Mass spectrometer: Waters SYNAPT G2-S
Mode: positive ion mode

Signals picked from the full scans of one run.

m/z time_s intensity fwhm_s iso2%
307.116 176 4.0e3 28 -
293.145 176 3.2e3 17 -
279.132 180 5.5e5 12 -
257.150 180 4.3e5 24 -
130.051 180 4.0e4 15 -
344.207 180 2.9e4 12 -
272.186 180 2.3e4 12 -
301.114 180 1.9e4 32 -
147.077 180 1.9e4 15 -
427.193 180 1.1e4 15 -
137.060 180 8.8e3 28 -
221.082 180 8.5e3 40 -
111.081 180 8.4e3 33 -
175.149 180 4.5e3 15 -
359.131 180 4.0e3 15 -
109.065 180 3.1e3 49 -
239.089 185 2.4e4 20 -
294.170 185 1.3e4 17 -
197.081 185 5.9e3 25 -
316.212 185 5.8e3 24 -
209.080 185 3.9e3 17 -
123.081 185 3.3e3 40 -
361.146 188 6.8e3 25 -
399.125 188 5.0e3 25 -
453.208 188 4.5e3 24 -
151.076 188 4.1e3 17 -
265.105 188 3.6e3 28 -
189.054 188 3.1e3 25 -
399.165 188 2.8e3 35 -
217.158 188 2.6e3 25 -
345.152 193 5.0e4 16 -
321.150 193 1.0e4 24 -
463.156 193 7.2e3 16 -
367.135 193 4.4e3 16 -
265.142 193 2.3e3 16 -
291.131 196 1.6e4 13 -
269.149 196 8.2e3 13 -
107.050 196 3.4e3 20 -
365.120 196 3.0e3 45 -
187.112 196 2.8e3 16 -
